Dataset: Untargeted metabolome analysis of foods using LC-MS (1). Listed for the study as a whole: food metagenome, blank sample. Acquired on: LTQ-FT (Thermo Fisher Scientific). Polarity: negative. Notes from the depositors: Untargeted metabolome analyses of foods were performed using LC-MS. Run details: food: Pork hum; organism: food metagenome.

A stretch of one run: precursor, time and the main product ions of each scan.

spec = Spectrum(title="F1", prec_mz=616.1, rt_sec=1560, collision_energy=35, mz=np.array([178.0,207.0,211.0,225.1,284.2,305.0,312.0,342.1,371.6,372.2,390.1,395.6,400.7,424.2,425.5,432.2,436.7,448.4,469.1,484.2,524.7,541.3,563.4,572.3,580.0,597.4,598.5,599.6]), I=np.array([365,1910,661,385,384,2253,397,668,1302,2390,10000,363,446,721,576,864,1038,334,370,332,875,334,710,670,992,4641,6270,374]))

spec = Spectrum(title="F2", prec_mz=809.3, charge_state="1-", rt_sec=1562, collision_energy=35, mz=np.array([694.4,729.3,730.3,747.4,765.3,774.4,791.3,792.4]), I=np.array([329,371,472,1547,612,2917,10000,568]))

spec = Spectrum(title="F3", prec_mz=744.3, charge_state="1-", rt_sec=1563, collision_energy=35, mz=np.array([501.3,598.3,599.4,709.3,726.6,727.4]), I=np.array([391,515,1440,1912,2175,10000]))

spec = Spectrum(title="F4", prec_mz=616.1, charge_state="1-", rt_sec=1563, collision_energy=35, mz=np.array([178.1,207.1,210.8,225.2,305.0,324.3,372.0,390.2,432.2,462.3,471.3,480.9,499.5,520.2,525.8,542.2,550.3,554.3,562.4,563.5,572.2,573.4,580.3,581.1,585.7,597.4,598.2]), I=np.array([605,823,646,585,1586,584,2145,10000,1500,496,342,464,497,522,1110,339,1163,413,1403,877,1290,318,3201,304,300,4209,5278]))

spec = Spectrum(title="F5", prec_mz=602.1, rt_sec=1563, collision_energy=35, mz=np.array([216.3,272.2,301.3,305.9,313.4,323.2,376.3,376.9,399.6,402.1,418.1,430.2,433.0,440.8,442.6,451.1,454.0,472.3,486.5,490.3,556.2,557.3,559.1,565.3,566.4,583.4,584.4,585.5]), I=np.array([507,548,452,461,902,2112,6313,732,408,585,696,3386,557,381,533,3835,396,1006,388,4412,677,947,10000,453,1501,8389,6318,1843]))

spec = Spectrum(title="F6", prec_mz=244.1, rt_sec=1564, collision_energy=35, mz=np.array([113.0,130.0,210.0,226.2,227.0]), I=np.array([2759,5332,1508,826,10000]))

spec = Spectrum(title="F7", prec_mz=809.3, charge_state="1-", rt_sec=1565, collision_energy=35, mz=np.array([694.4,699.5,729.5,747.3,773.2,774.3,790.7,791.3,792.5]), I=np.array([841,510,450,1405,782,3779,963,10000,917]))

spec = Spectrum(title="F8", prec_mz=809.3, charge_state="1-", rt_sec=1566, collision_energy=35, mz=np.array([694.5,729.2,747.3,748.5,761.2,765.2,773.5,774.3,775.3,791.4,792.4,793.4]), I=np.array([756,655,972,623,418,363,806,3372,1792,10000,6348,707]))

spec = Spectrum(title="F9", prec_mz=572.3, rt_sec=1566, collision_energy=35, mz=np.array([457.3,537.3,554.3,555.3]), I=np.array([580,2961,10000,483]))

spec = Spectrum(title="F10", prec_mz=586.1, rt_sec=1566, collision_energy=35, mz=np.array([225.1,259.2,323.0,339.5,355.3,360.2,361.1,364.3,405.0,414.3,433.2,451.2,453.4,454.2,456.1,470.1,471.2,474.2,481.4,500.1,542.7,543.3,544.5,550.4,551.4,567.3,568.4,578.0]), I=np.array([1503,982,1512,1139,1016,4597,702,901,627,817,3057,10000,1519,914,1407,2285,1179,5991,668,672,1436,9600,844,985,775,8984,4043,1578]))

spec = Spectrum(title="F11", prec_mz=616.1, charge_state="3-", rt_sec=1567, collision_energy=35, mz=np.array([178.2,210.9,305.1,324.3,342.4,372.2,380.5,383.3,390.2,432.2,462.3,468.5,469.3,470.1,486.7,489.6,528.2,550.4,563.3,571.5,572.3,580.3,581.7,583.9,585.6,589.1,597.3,598.3]), I=np.array([873,757,3911,673,1411,1492,785,615,5952,3127,2256,757,1183,825,837,889,640,591,998,1257,557,4844,550,994,800,773,9482,10000]))

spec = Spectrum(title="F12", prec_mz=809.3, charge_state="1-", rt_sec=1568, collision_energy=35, mz=np.array([694.4,729.3,730.4,747.3,765.3,773.2,774.2,791.3,792.3]), I=np.array([484,797,584,1680,504,732,2917,10000,918]))

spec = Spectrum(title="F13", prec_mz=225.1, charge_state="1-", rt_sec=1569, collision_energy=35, mz=np.array([181.0]), I=np.array([10000]))

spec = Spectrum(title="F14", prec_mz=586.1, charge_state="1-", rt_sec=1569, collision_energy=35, mz=np.array([225.1,323.2,360.2,402.2,408.2,414.1,419.3,433.1,451.2,453.7,454.3,455.7,456.3,470.2,471.2,474.1,475.0,539.3,542.5,543.2,550.5,551.4,567.3,568.3,569.3]), I=np.array([1298,1201,2101,518,385,305,495,1368,10000,448,632,790,1379,1247,430,2930,509,327,518,8677,303,436,3154,1569,815]))

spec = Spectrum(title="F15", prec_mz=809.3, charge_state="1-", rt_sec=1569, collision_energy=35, mz=np.array([694.4,747.4,748.3,773.4,774.3,775.4,791.3,792.4]), I=np.array([945,1106,385,871,2786,1013,10000,5522]))

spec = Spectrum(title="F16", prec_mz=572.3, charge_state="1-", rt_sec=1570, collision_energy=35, mz=np.array([457.3,537.3,554.4]), I=np.array([331,3145,10000]))

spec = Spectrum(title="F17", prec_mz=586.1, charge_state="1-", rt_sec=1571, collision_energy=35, mz=np.array([207.0,224.9,229.3,323.2,355.5,360.2,361.5,379.2,419.2,423.4,428.3,433.3,451.1,454.3,470.5,474.2,487.1,539.8,543.3,567.2,568.3]), I=np.array([1467,4260,911,649,496,4260,919,546,422,718,529,601,10000,328,1378,3115,486,500,9727,5693,684]))

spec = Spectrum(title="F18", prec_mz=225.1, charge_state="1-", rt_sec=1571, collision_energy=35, mz=np.array([181.0,207.1]), I=np.array([10000,323]))

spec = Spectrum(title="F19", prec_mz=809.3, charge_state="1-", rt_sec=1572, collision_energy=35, mz=np.array([694.4,695.5,730.4,747.3,748.4,756.4,765.4,766.4,773.4,774.3,775.3,791.3,792.3,793.3]), I=np.array([336,337,547,1134,435,332,550,364,898,3721,2179,10000,6953,737]))

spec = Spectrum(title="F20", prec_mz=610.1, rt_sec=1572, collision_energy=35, mz=np.array([207.1,222.2,225.0,227.1,230.9,302.2,340.6,347.1,359.9,375.4,380.5,419.9,443.9,445.1,456.2,457.2,463.5,474.2,475.2,476.3,518.9,520.3,523.2,554.6,588.1,591.2,592.3,593.1]), I=np.array([792,438,3503,513,895,335,528,9570,680,643,650,315,1899,876,536,922,484,1555,10000,898,522,345,418,969,381,1567,842,1190]))

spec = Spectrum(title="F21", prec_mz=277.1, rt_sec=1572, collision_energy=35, mz=np.array([107.1,113.0,119.0,124.9,127.1,162.9,169.1,171.1,180.1,187.0,192.0,213.2,233.1,241.1,259.1,260.2]), I=np.array([431,5264,2590,587,494,3860,883,10000,3335,1963,303,363,9580,380,1191,480]))

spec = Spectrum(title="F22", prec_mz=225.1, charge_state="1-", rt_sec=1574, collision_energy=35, mz=np.array([181.0]), I=np.array([10000]))

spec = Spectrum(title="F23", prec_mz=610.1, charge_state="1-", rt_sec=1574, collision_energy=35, mz=np.array([211.1,225.0,231.1,329.2,339.1,347.2,348.4,360.0,402.7,443.2,444.3,445.2,450.2,457.1,458.1,475.1,476.3,511.4,566.5,574.3,591.0,592.3,600.7]), I=np.array([340,4023,392,454,424,8140,450,917,1879,479,897,607,430,2751,440,10000,415,357,509,461,1094,1843,623]))

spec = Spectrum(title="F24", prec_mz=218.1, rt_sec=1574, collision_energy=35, mz=np.array([87.9,146.1,174.2,187.0,188.1]), I=np.array([10000,1037,339,303,870]))

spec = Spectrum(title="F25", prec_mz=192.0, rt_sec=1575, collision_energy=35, mz=np.array([113.9,157.9]), I=np.array([6963,10000]))

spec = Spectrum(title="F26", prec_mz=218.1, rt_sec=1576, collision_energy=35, mz=np.array([87.9,146.1,187.1,188.1]), I=np.array([10000,1049,430,465]))

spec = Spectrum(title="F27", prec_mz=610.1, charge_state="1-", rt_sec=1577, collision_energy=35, mz=np.array([177.0,206.9,225.0,329.3,347.1,380.5,414.1,443.2,444.3,445.1,457.2,474.2,475.2,476.3,511.6,557.5,563.8,568.3,591.3,592.4]), I=np.array([416,558,5522,552,7788,333,598,1060,2030,912,2705,2305,10000,998,975,376,398,359,1407,2053]))

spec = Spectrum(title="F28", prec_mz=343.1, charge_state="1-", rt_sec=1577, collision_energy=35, mz=np.array([101.0,112.9,118.9,124.9,130.9,142.9,160.9,179.0,181.2,253.1,255.1,284.2,297.0,299.0,325.0]), I=np.array([741,2136,2332,558,442,1072,1371,10000,646,466,945,419,386,1052,2379]))

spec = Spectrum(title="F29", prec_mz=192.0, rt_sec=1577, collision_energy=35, mz=np.array([114.1,158.0]), I=np.array([8188,10000]))

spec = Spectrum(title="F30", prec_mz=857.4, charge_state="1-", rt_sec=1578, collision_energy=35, mz=np.array([821.5,822.5,839.5,840.5]), I=np.array([552,1151,10000,414]))

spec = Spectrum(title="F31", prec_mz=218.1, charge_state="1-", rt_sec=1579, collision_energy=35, mz=np.array([87.9,146.0,187.1,188.2]), I=np.array([10000,1058,668,458]))

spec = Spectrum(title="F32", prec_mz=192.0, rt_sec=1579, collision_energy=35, mz=np.array([114.0,158.0]), I=np.array([7656,10000]))

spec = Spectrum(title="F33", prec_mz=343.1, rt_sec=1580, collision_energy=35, mz=np.array([101.0,113.0,119.0,143.0,160.9,163.1,178.9,225.4,228.3,244.3,255.0,297.3,299.1]), I=np.array([483,2185,866,1912,1277,380,10000,415,577,377,802,352,1080]))

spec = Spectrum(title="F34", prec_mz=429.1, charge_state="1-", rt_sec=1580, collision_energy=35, mz=np.array([264.0,383.2,385.1,400.9]), I=np.array([975,10000,2313,702]))

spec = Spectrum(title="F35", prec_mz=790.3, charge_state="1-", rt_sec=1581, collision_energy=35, mz=np.array([675.4,728.4,754.4,755.4,772.3,773.4]), I=np.array([651,1127,964,2842,10000,1360]))

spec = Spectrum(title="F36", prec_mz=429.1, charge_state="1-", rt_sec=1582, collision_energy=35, mz=np.array([264.1,383.1,384.4,385.1,401.0]), I=np.array([898,10000,335,1738,687]))

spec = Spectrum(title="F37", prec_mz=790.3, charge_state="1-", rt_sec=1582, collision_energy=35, mz=np.array([675.5,728.4,737.4,754.4,755.4,772.3,773.4]), I=np.array([325,986,466,1388,2494,10000,1196]))

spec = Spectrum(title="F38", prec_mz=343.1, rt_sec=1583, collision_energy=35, mz=np.array([100.8,113.0,118.9,130.9,143.0,148.9,161.0,178.9,181.2,231.1,244.3,253.1,254.9,280.3,282.8,297.2,299.0,306.9,325.2]), I=np.array([415,1919,919,506,2463,526,2920,10000,547,331,340,442,433,638,448,314,1555,720,457]))

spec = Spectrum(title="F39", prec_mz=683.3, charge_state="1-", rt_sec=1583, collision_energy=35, mz=np.array([353.2,518.1,639.5,665.2]), I=np.array([3582,10000,1102,324]))

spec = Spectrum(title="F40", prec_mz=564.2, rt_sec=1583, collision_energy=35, mz=np.array([235.5,353.2,399.2,518.1,545.3,546.5]), I=np.array([339,996,1654,10000,334,384]))

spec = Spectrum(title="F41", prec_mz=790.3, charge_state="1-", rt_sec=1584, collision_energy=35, mz=np.array([675.3,728.4,736.8,737.6,754.4,755.3,772.3,773.5]), I=np.array([436,1547,454,466,1051,2537,10000,709]))

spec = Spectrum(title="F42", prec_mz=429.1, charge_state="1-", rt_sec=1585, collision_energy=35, mz=np.array([264.0,383.1,385.2,401.0]), I=np.array([1057,10000,1743,804]))

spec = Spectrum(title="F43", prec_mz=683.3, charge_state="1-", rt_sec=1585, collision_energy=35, mz=np.array([353.2,518.1,639.5]), I=np.array([3777,10000,458]))

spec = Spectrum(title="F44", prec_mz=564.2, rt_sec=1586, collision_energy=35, mz=np.array([353.3,399.2,518.1]), I=np.array([1035,1514,10000]))

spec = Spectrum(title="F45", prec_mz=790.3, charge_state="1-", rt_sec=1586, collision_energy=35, mz=np.array([658.4,675.4,676.5,724.1,728.4,729.4,747.4,754.3,755.4,756.3,772.4,773.4,774.3]), I=np.array([312,539,467,349,1566,848,431,1321,3020,2124,10000,9863,985]))

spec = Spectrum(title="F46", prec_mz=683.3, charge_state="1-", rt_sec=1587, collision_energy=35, mz=np.array([353.2,518.2,639.5]), I=np.array([4822,10000,731]))

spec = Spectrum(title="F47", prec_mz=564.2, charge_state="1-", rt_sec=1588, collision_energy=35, mz=np.array([353.2,399.1,518.1]), I=np.array([1092,1702,10000]))

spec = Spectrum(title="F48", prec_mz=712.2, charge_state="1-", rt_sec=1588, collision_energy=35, mz=np.array([381.2,382.3,384.1,434.3,502.0,502.9,547.1,553.0,580.9,622.6,663.2,682.5,693.4,694.5,703.0]), I=np.array([2219,357,2812,317,341,2251,10000,381,349,449,364,690,731,1331,482]))

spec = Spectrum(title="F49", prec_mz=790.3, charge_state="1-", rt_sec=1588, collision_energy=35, mz=np.array([675.4,676.3,728.3,729.3,737.5,738.5,746.7,754.4,755.3,756.4,772.4,773.3,774.3]), I=np.array([539,522,914,1444,549,303,399,1315,4575,1697,9292,10000,809]))

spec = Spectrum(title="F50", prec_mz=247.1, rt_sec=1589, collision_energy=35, mz=np.array([148.0,155.1,199.1,203.2]), I=np.array([715,1166,10000,502]))

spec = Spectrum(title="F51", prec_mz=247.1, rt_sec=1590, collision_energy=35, mz=np.array([148.1,155.1,199.1,203.2]), I=np.array([301,1309,10000,324]))
